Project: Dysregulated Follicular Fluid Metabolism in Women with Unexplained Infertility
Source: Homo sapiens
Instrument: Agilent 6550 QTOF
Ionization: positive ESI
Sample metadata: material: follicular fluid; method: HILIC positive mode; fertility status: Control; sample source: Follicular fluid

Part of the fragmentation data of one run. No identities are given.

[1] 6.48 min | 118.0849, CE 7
"100.019","2"
"105.062","3"
"118.085","100"

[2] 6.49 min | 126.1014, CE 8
"112.092","1"
"126.102","100"

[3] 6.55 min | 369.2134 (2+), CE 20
"100.075","33"
"115.085","50"
"157.096","26"
"202.087","31"
"238.109","100"
"266.102","68"
"281.149","54"
"350.170","46"
"351.203","46"
"369.214","58"

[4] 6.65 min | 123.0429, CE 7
"122.040","4"
"123.043","100"
"123.080","5"
"123.092","6"

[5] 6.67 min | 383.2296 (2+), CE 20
"115.086","98"
"143.079","83"
"164.928","69"
"172.142","60"
"238.108","100"
"281.151","71"
"363.200","60"
"365.217","67"
"381.202","71"
"383.228","78"

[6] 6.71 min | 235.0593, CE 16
"111.090","5"
"121.026","1"
"123.004","8"
"162.116","7"
"174.065","1"
"181.137","6"
"217.047","10"
"218.044","5"
"218.100","2"
"235.058","100"

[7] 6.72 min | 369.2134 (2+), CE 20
"115.084","66"
"157.095","25"
"158.127","45"
"238.107","57"
"266.102","87"
"281.149","38"
"332.158","38"
"350.170","100"
"351.201","40"
"369.212","59"

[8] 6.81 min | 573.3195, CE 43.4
"100.073","29"
"110.072","25"
"113.105","48"
"127.084","40"
"143.079","62"
"146.077","37"
"155.080","45"
"170.127","48"
"226.150","25"
"573.323","100"

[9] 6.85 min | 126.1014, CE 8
"112.098","2"
"126.101","100"

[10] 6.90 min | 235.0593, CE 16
"100.113","4"
"112.094","10"
"200.999","4"
"217.050","6"
"235.058","100"

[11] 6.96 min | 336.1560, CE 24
"100.077","7"
"121.030","10"
"135.009","12"
"142.945","5"
"202.089","10"
"229.094","7"
"265.120","61"
"266.111","8"
"321.146","8"
"336.155","100"

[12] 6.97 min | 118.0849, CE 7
"103.053","1"
"118.084","100"

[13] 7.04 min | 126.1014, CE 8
"109.076","3"
"126.101","100"

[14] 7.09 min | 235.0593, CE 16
"109.103","2"
"128.115","4"
"129.102","3"
"156.148","3"
"184.142","7"
"198.131","2"
"217.052","4"
"226.151","3"
"227.966","2"
"235.058","100"

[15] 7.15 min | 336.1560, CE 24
"121.030","8"
"127.085","7"
"135.008","6"
"184.965","7"
"238.109","6"
"247.109","8"
"265.118","85"
"266.104","7"
"318.146","7"
"336.155","100"

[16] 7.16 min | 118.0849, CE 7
"103.059","1"
"118.085","100"

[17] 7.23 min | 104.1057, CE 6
"104.015","13"
"104.105","100"

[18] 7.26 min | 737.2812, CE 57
"261.086","100"

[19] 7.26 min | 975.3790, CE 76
"131.117","64"
"214.117","33"
"238.104","39"
"239.104","13"
"261.085","61"
"277.052","100"
"334.106","25"
"454.015","27"

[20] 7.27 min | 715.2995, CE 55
"131.117","4"
"239.104","100"

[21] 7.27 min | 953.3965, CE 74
"148.040","10"
"239.106","100"
"241.074","32"
"252.979","5"
"382.172","9"

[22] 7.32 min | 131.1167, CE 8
"129.099","3"
"131.116","100"

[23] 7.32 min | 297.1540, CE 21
"119.015","15"
"131.113","15"
"138.103","21"
"152.037","12"
"202.089","16"
"210.064","13"
"212.094","11"
"239.104","100"
"241.102","11"
"261.121","11"

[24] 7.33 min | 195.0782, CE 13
"108.010","3"
"113.105","2"
"125.094","2"
"152.036","20"
"168.034","2"
"193.060","1"
"195.078","100"

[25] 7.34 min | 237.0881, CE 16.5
"100.075","3"
"112.098","19"
"128.093","12"
"131.117","100"
"143.117","10"
"152.036","27"
"164.036","5"
"192.055","8"
"221.093","5"
"237.088","4"

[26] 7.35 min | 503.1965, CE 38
"157.130","8"
"221.092","14"
"239.104","43"
"246.094","22"
"247.090","80"
"248.091","9"
"261.085","100"
"262.090","18"
"263.083","69"
"264.084","8"

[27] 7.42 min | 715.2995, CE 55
"131.117","5"
"239.104","100"

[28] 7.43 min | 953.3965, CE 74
"152.034","8"
"239.105","100"
"268.174","46"
"598.459","15"

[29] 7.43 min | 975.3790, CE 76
"113.107","77"
"239.108","33"
"261.086","100"
"277.061","77"

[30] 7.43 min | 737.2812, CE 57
"261.086","100"

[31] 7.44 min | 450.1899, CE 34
"115.084","5"
"121.029","6"
"131.117","14"
"170.127","8"
"176.072","57"
"212.093","52"
"213.090","7"
"238.106","6"
"239.104","100"
"240.106","18"

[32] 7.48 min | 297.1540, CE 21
"100.073","16"
"135.010","27"
"143.078","14"
"176.071","48"
"202.086","14"
"212.093","22"
"238.109","23"
"239.104","100"
"261.126","37"
"280.121","26"

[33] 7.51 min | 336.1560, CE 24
"126.077","7"
"127.084","11"
"135.010","10"
"202.087","9"
"229.097","8"
"238.106","6"
"265.120","76"
"266.118","7"
"321.146","11"
"336.156","100"

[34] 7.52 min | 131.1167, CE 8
"130.048","19"
"130.086","4"
"130.107","9"
"131.014","10"
"131.053","7"
"131.116","100"

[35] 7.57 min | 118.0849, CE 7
"100.106","1"
"103.051","1"
"104.059","1"
"118.084","100"

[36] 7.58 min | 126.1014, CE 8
"110.055","1"
"126.101","100"

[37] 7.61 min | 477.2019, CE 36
"112.098","9"
"131.116","14"
"141.103","5"
"238.109","4"
"239.104","100"
"240.108","10"
"261.085","6"
"262.090","5"
"263.079","5"
"266.104","7"

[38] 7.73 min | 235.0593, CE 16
"113.040","5"
"118.960","7"
"126.053","3"
"129.076","3"
"143.050","4"
"153.117","2"
"188.091","5"
"192.074","5"
"217.051","7"
"235.058","100"

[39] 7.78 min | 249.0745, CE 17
"113.107","12"
"116.069","26"
"141.099","8"
"196.964","29"
"222.086","9"
"223.154","13"
"223.974","100"
"230.098","10"
"233.093","13"
"249.075","67"

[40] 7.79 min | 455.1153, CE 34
"121.030","25"
"143.113","19"
"146.081","18"
"164.929","19"
"198.120","18"
"217.050","16"
"235.058","100"
"238.110","30"
"266.102","23"
"455.115","61"

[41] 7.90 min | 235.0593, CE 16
"115.086","4"
"116.015","7"
"136.078","6"
"174.134","6"
"176.078","13"
"188.088","6"
"217.054","4"
"224.155","10"
"235.059","100"

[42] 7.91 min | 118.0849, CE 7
"101.937","2"
"102.036","2"
"103.055","2"
"118.085","100"

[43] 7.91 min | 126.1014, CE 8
"125.856","2"
"126.051","5"
"126.074","4"
"126.101","100"

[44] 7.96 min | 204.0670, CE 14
"101.015","9"
"103.020","56"
"113.007","7"
"121.030","6"
"131.014","40"
"141.035","16"
"147.046","6"
"159.045","100"
"186.052","10"
"204.065","42"

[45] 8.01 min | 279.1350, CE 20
"100.075","4"
"121.030","6"
"143.116","5"
"149.027","3"
"169.093","4"
"182.957","5"
"202.087","8"
"238.105","3"
"261.126","14"
"279.135","100"

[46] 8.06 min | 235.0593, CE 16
"126.052","2"
"188.088","5"
"199.052","4"
"218.050","5"
"235.058","100"

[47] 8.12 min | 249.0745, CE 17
"111.092","9"
"115.060","5"
"147.042","8"
"185.126","6"
"196.963","22"
"223.973","100"
"231.060","14"
"232.211","7"
"233.090","8"
"249.073","72"

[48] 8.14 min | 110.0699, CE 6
"109.073","4"
"110.070","100"
"110.094","7"
"110.148","1"

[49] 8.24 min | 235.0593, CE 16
"134.117","4"
"137.069","7"
"152.119","2"
"161.043","4"
"162.990","3"
"188.161","5"
"189.098","8"
"189.112","4"
"217.046","2"
"235.059","100"

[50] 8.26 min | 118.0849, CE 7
"100.019","3"
"118.085","100"

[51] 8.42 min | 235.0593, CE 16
"102.089","9"
"109.100","3"
"136.992","5"
"153.078","6"
"159.043","6"
"177.050","1"
"217.050","3"
"220.096","2"
"235.058","100"

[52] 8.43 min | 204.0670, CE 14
"103.020","100"
"107.013","7"
"130.032","8"
"131.014","33"
"132.016","10"
"141.033","11"
"148.043","6"
"159.045","63"
"176.074","6"
"204.068","27"

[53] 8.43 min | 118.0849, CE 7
"101.005","3"
"118.084","100"

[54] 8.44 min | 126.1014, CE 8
"109.039","2"
"126.101","100"

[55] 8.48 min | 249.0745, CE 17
"100.093","12"
"111.053","8"
"113.107","9"
"142.133","7"
"175.040","8"
"194.975","11"
"196.965","29"
"223.974","99"
"232.075","15"
"249.074","100"

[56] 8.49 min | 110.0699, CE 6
"109.076","5"
"110.069","100"

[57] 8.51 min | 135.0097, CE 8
"104.998","25"
"107.013","9"
"107.083","4"
"109.008","2"
"110.031","2"
"116.996","3"
"119.016","4"
"119.035","7"
"135.010","100"

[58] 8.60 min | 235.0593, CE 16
"120.993","3"
"212.177","3"
"218.049","4"
"235.057","100"

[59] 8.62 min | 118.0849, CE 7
"116.999","5"
"118.004","4"
"118.030","3"
"118.057","4"
"118.084","100"

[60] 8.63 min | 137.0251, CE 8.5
"105.956","2"
"108.017","3"
"111.049","2"
"119.017","6"
"119.035","8"
"120.047","2"
"121.076","4"
"121.994","2"
"123.077","6"
"137.025","100"

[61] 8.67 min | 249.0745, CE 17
"113.107","10"
"121.076","6"
"123.079","9"
"157.095","6"
"163.098","7"
"176.111","7"
"192.079","6"
"223.976","77"
"233.095","9"
"249.075","100"

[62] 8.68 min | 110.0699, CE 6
"109.051","1"
"109.073","1"
"109.098","1"
"110.070","100"

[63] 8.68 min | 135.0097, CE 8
"103.074","9"
"104.019","2"
"104.998","9"
"107.016","8"
"107.045","1"
"107.085","5"
"109.051","8"
"116.051","6"
"119.034","4"
"135.009","100"

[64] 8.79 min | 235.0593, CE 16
"115.082","6"
"144.042","7"
"151.030","3"
"186.150","5"
"188.080","4"
"194.976","5"
"199.034","3"
"201.123","6"
"235.059","100"

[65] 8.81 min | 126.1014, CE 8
"125.070","3"
"126.042","1"
"126.068","5"
"126.101","100"
"126.136","1"

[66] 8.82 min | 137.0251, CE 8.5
"100.075","2"
"108.018","4"
"110.068","2"
"119.017","11"
"119.031","9"
"119.049","7"
"121.026","8"
"121.061","4"
"124.083","4"
"137.025","100"

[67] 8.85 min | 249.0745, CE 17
"120.017","5"
"131.085","4"
"132.099","10"
"160.072","7"
"196.961","4"
"207.058","4"
"213.054","3"
"223.973","100"
"249.075","46"

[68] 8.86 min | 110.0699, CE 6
"110.070","100"
"110.101","1"

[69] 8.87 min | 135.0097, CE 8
"104.024","2"
"104.998","9"
"105.999","2"
"106.995","2"
"107.013","6"
"110.965","4"
"116.995","5"
"119.016","10"
"119.035","19"
"135.009","100"

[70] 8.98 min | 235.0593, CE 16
"122.990","2"
"136.035","5"
"152.115","2"
"156.114","3"
"159.047","6"
"174.060","2"
"210.978","2"
"217.047","10"
"219.012","1"
"235.059","100"

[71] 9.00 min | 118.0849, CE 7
"100.019","4"
"100.037","1"
"104.061","2"
"118.085","100"

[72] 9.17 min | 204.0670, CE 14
"103.020","48"
"131.014","37"
"132.014","5"
"141.036","13"
"147.045","7"
"158.062","6"
"159.045","100"
"160.048","10"
"163.038","4"
"204.067","28"

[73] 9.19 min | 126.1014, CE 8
"109.037","4"
"126.101","100"

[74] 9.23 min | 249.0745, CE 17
"126.052","9"
"133.062","9"
"191.134","7"
"196.964","41"
"203.127","6"
"223.974","100"
"230.139","6"
"231.058","6"
"233.090","9"
"249.074","48"

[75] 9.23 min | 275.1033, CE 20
"103.018","38"
"106.086","48"
"121.030","22"
"131.014","32"
"135.009","27"
"159.046","100"
"204.065","66"
"229.099","68"
"257.092","85"
"275.103","75"

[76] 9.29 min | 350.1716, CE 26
"100.076","14"
"113.107","7"
"135.010","12"
"202.088","10"
"261.124","9"
"265.119","59"
"266.103","6"
"266.118","7"
"279.134","33"
"350.171","100"

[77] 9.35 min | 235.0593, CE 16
"133.014","2"
"146.060","3"
"152.003","4"
"156.966","4"
"159.047","5"
"164.103","4"
"217.047","8"
"235.058","100"

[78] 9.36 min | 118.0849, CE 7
"102.055","1"
"103.019","3"
"103.051","2"
"118.085","100"

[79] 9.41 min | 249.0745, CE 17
"104.105","4"
"113.003","4"
"156.958","5"
"196.964","30"
"207.027","4"
"223.974","100"
"230.100","4"
"230.938","5"
"233.090","7"
"249.074","32"

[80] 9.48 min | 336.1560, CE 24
"100.073","9"
"135.008","16"
"199.141","5"
"219.010","6"
"238.109","8"
"261.059","5"
"264.106","5"
"265.118","68"
"266.119","9"
"336.155","100"

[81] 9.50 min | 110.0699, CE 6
"109.076","3"
"110.070","100"

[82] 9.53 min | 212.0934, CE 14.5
"103.019","7"
"121.030","39"
"125.094","7"
"126.110","8"
"134.024","11"
"136.930","7"
"147.045","13"
"154.019","6"
"176.071","100"
"212.094","60"

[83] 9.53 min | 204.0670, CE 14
"103.020","84"
"116.999","7"
"131.014","54"
"141.034","22"
"148.041","8"
"149.025","9"
"158.060","8"
"159.045","100"
"160.049","9"
"204.066","54"

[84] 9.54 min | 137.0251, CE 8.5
"110.060","3"
"119.014","32"
"120.013","5"
"121.038","4"
"137.025","100"

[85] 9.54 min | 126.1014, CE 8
"100.086","1"
"110.068","2"
"126.101","100"

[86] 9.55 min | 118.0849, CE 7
"101.057","1"
"102.036","1"
"103.056","1"
"118.085","100"

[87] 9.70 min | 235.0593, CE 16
"120.961","3"
"135.030","1"
"153.117","2"
"159.109","5"
"189.122","8"
"217.048","2"
"235.057","100"

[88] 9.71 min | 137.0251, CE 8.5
"106.995","5"
"108.017","1"
"119.015","18"
"119.031","12"
"120.031","4"
"120.995","1"
"121.035","6"
"137.025","100"

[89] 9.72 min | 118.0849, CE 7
"101.004","4"
"118.085","100"

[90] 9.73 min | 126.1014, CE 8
"108.975","5"
"109.040","1"
"126.101","100"

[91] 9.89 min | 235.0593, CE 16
"103.019","6"
"106.057","3"
"164.076","7"
"217.047","2"
"217.112","1"
"235.058","100"

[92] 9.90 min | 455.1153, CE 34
"100.075","47"
"102.054","33"
"114.050","29"
"129.100","30"
"135.013","53"
"169.097","34"
"235.058","100"
"236.065","44"
"238.109","73"
"455.116","52"

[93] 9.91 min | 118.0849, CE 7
"100.073","3"
"118.084","100"

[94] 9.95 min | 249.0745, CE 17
"110.058","7"
"136.060","6"
"147.063","7"
"152.029","7"
"158.977","4"
"161.040","6"
"163.021","7"
"196.963","13"
"223.974","100"
"249.074","75"

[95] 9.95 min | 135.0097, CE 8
"104.998","7"
"107.013","3"
"107.085","4"
"109.100","2"
"119.015","7"
"119.031","5"
"135.009","100"

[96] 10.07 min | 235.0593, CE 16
"107.087","3"
"158.022","6"
"217.049","14"
"218.048","7"
"235.057","100"

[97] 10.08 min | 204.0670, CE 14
"103.020","82"
"113.005","9"
"131.014","44"
"141.034","16"
"148.041","16"
"159.045","100"
"160.047","14"
"176.072","10"
"186.056","8"
"204.066","56"

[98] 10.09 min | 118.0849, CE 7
"100.075","2"
"115.056","2"
"118.085","100"

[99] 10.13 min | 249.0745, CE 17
"108.053","7"
"108.079","11"
"196.964","21"
"205.077","6"
"221.135","9"
"223.975","99"
"232.070","10"
"232.097","6"
"233.090","7"
"249.073","100"

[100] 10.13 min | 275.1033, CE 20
"101.069","15"
"103.021","20"
"106.086","15"
"131.013","25"
"141.036","15"
"159.045","100"
"204.067","42"
"229.099","31"
"257.091","25"
"275.103","50"
